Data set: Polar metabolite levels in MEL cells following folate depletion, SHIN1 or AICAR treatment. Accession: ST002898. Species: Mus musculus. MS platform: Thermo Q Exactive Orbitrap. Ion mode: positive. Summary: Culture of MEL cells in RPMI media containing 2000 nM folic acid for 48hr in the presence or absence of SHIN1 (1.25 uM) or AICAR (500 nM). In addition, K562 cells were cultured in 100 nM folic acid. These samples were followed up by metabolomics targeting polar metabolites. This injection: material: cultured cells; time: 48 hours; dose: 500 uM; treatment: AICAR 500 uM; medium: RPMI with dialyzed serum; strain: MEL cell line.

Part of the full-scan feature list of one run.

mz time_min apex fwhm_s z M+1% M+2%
185.056 6.45 3.4e5 42 - - -
119.082 6.50 1.2e6 49 - - -
90.055 6.50 5.5e5 41 - - -
84.045 6.50 4.9e5 74 - - -
341.156 6.52 1.3e6 15 1 16 -
143.082 6.52 1.1e6 48 - - -
221.113 6.52 9.0e5 26 - - -
144.066 6.52 7.4e5 31 - - -
317.098 6.52 6.6e5 17 - - -
253.080 6.52 6.5e5 29 1 2 -
126.055 6.52 3.8e5 29 - - -
358.198 6.52 2.7e5 31 - - -
186.076 6.57 1.9e6 22 - - -
129.066 6.57 1.4e6 19 - - -
138.055 6.57 7.4e5 22 - - -
199.119 6.57 6.3e5 17 - - -
326.071 6.57 3.5e5 19 1 4 -
205.090 6.57 3.4e5 19 - - -
232.082 6.57 2.9e5 59 - - -
230.103 6.64 1.6e6 22 - - -
246.109 6.64 1.3e6 17 1 8 -
123.079 6.64 8.2e5 6 - - -
236.064 6.64 4.6e5 16 - - -
367.144 6.64 4.1e5 15 1 17 -
214.083 6.64 4.1e5 20 - - -
263.124 6.64 3.4e5 19 - - -
260.053 6.64 3.2e5 22 - - -
339.345 6.64 2.9e5 70 - - -
285.229 6.66 6.8e5 11 1 14 -
158.154 6.66 6.3e5 19 - - -
111.079 6.66 4.1e5 7 - - -
109.076 6.66 2.5e5 7 - - -
338.342 6.71 1.2e6 84 - - -
246.095 6.71 8.3e5 16 - - -
177.087 6.74 1.6e6 15 1 6 -
213.099 6.74 1.1e6 96 - - -
206.103 6.74 4.9e5 28 - - -
232.108 6.76 1.0e6 16 - - -
201.051 6.76 6.7e5 43 - - -
161.092 6.76 5.6e5 62 - - -
191.103 6.76 3.7e5 53 - - -
199.069 6.79 5.3e5 15 - - -
209.004 6.79 2.6e5 48 - - -
85.076 6.81 1.2e6 7 - - -
152.057 6.81 4.7e5 15 - - -
123.079 6.83 8.0e5 6 - - -
87.092 6.83 5.5e5 7 - - -
128.118 6.83 4.7e5 7 - - -
128.107 6.83 4.6e5 94 - - -
205.082 6.86 7.0e5 20 - - -
227.064 6.86 3.2e5 16 - - -
187.072 6.86 2.5e5 29 - - -
180.050 6.86 2.4e5 12 - - -
146.045 6.88 1.9e6 16 1 5 -
104.071 6.88 1.7e6 43 - - -
164.056 6.91 6.0e5 10 - - -
186.037 6.91 4.9e5 12 - - -
153.027 6.91 2.8e5 13 - - -
199.083 6.93 5.8e5 17 - - -
184.072 6.93 3.6e5 20 - - -
224.064 6.96 4.6e5 17 - - -
307.122 6.96 4.1e5 12 1 18 -
329.096 6.98 1.6e6 22 1 12 1
81.045 6.98 1.4e6 6 - - -
123.079 6.98 3.8e5 13 - - -
198.124 6.98 2.8e5 30 - - -
99.055 7.01 8.2e5 19 - - -
240.109 7.01 6.1e5 23 1 13 -
125.035 7.01 6.0e5 13 - - -
214.032 7.01 5.7e5 34 - - -
211.012 7.01 5.5e5 14 - - -
232.043 7.01 4.2e5 36 - - -
367.086 7.01 3.8e5 10 1 15 3
234.077 7.03 9.5e5 43 - - -
118.050 7.03 8.1e5 17 - - -
202.119 7.03 6.6e5 31 - - -
292.114 7.03 5.4e5 14 1 11 -
260.124 7.03 4.6e5 20 1 10 -
190.083 7.03 3.9e5 16 - - -
276.119 7.03 3.5e5 10 - - -
128.954 7.03 2.9e5 31 - - -
136.061 7.07 1.0e6 10 - - -
240.034 7.11 3.8e5 16 - - -
271.128 7.11 3.1e5 14 - - -
262.092 7.11 2.7e5 30 - - -
290.135 7.11 2.6e5 13 1 4 -
146.165 7.15 1.4e6 25 - - -
168.077 7.15 1.0e6 17 1 9 -
181.029 7.15 5.9e5 41 - - -
132.095 7.15 2.9e5 12 - - -
198.088 7.15 2.6e5 37 - - -
335.107 7.16 7.6e5 15 1 21 2
309.138 7.18 6.7e5 10 1 17 -
158.165 7.18 2.6e5 50 - - -
70.065 7.22 1.8e6 7 - - -
168.069 7.22 1.4e6 28 - - -
239.106 7.22 1.1e6 11 - - -
219.098 7.22 7.8e5 11 - - -
165.051 7.22 6.9e5 43 - - -
291.071 7.22 5.6e5 10 1 12 -
418.139 7.22 4.8e5 9 1 16 -
140.002 7.22 4.3e5 40 - - -
231.145 7.22 3.6e5 18 - - -
275.124 7.22 2.9e5 8 - - -
354.169 7.24 2.5e5 10 - - -
189.087 7.26 2.1e6 11 - - -
331.064 7.26 1.8e6 9 1 11 -
310.113 7.26 1.4e6 8 1 16 14
193.083 7.26 1.3e6 9 - - -
293.074 7.26 1.1e6 7 - - -
116.065 7.26 1.0e6 18 - - -
283.132 7.26 8.4e5 14 1 10 -
268.103 7.26 6.7e5 8 - - -
164.056 7.26 6.4e5 14 - - -
252.072 7.26 6.3e5 8 - - -
123.097 7.26 5.9e5 16 - - -
233.077 7.26 5.9e5 11 - - -
304.150 7.26 5.7e5 9 - - -
116.064 7.26 4.8e5 21 - - -
280.103 7.26 4.3e5 11 - - -
291.082 7.26 4.1e5 9 - - -
277.103 7.26 4.1e5 8 - - -
284.077 7.26 4.0e5 7 - - -
183.029 7.26 3.8e5 14 - - -
134.045 7.26 3.8e5 14 - - -
298.113 7.26 3.7e5 7 - - -
184.072 7.26 3.5e5 11 - - -
274.054 7.26 3.4e5 7 - - -
275.087 7.26 3.3e5 18 - - -
327.167 7.26 3.3e5 6 - - -
367.198 7.26 3.2e5 7 - - -
371.193 7.26 3.1e5 8 - - -
172.061 7.26 3.0e5 11 - - -
261.072 7.26 3.0e5 24 - - -
446.134 7.26 3.0e5 8 - - -
243.098 7.26 2.7e5 18 - - -
345.093 7.26 2.5e5 7 - - -
426.161 7.26 2.5e5 7 - - -
347.038 7.26 2.4e5 7 - - -
352.124 7.28 1.9e6 7 1 13 -
261.145 7.28 1.4e6 6 1 13 -
424.145 7.28 9.1e5 9 - - -
333.093 7.28 6.4e5 8 - - -
374.106 7.28 6.3e5 6 - - -
319.114 7.28 5.8e5 9 1 15 -
266.087 7.28 5.2e5 10 - - -
305.098 7.28 5.0e5 8 1 5 -
367.135 7.28 4.3e5 8 - - -
296.098 7.28 4.1e5 7 - - -
324.093 7.28 4.0e5 9 - - -
289.103 7.28 3.1e5 8 - - -
359.059 7.28 2.9e5 7 - - -
333.129 7.28 2.6e5 8 - - -
288.071 7.28 2.4e5 9 - - -
190.108 7.30 2.2e6 14 - - -
204.051 7.30 1.9e6 11 - - -
228.098 7.30 1.8e6 9 - - -
139.050 7.30 1.4e6 9 - - -
187.108 7.30 1.2e6 14 - - -
171.040 7.30 9.3e5 11 - - -
186.040 7.30 9.2e5 16 - - -
234.061 7.30 8.2e5 9 - - -
233.003 7.30 7.2e5 14 - - -
467.188 7.30 6.4e5 7 1 21 -
353.119 7.30 5.8e5 7 - - -
334.114 7.30 5.6e5 7 - - -
287.087 7.30 5.4e5 8 1 15 -
316.103 7.30 5.4e5 7 - - -
208.082 7.30 5.1e5 11 - - -
185.080 7.30 5.0e5 7 - - -
214.083 7.30 4.4e5 9 - - -
215.066 7.30 4.4e5 14 - - -
644.171 7.30 4.0e5 9 - - -
346.076 7.30 3.7e5 9 - - -
176.106 7.30 3.5e5 16 - - -
172.024 7.30 3.2e5 9 - - -
245.077 7.30 3.1e5 14 - - -
474.124 7.30 2.9e5 9 - - -
259.093 7.30 2.8e5 9 - - -
424.109 7.30 2.7e5 7 - - -
315.082 7.30 2.6e5 10 - - -
199.072 7.30 2.5e5 9 - - -
276.072 7.30 2.5e5 9 - - -
302.087 7.30 2.5e5 10 - - -
213.087 7.30 2.5e5 23 - - -
374.119 7.30 2.4e5 7 - - -
320.145 7.30 2.4e5 9 - - -
292.103 7.30 2.4e5 7 - - -
117.068 7.34 1.4e6 9 - - -
143.045 7.34 9.5e5 14 - - -
206.066 7.34 8.1e5 14 - - -
158.045 7.34 7.7e5 14 - - -
205.082 7.34 6.3e5 11 - - -
224.113 7.34 5.9e5 9 - - -
294.082 7.34 5.6e5 9 1 21 -
111.019 7.34 5.0e5 9 - - -
290.135 7.34 5.0e5 7 - - -
285.072 7.34 4.0e5 14 1 5 -
293.098 7.34 3.8e5 5 - - -
187.024 7.34 3.7e5 7 - - -
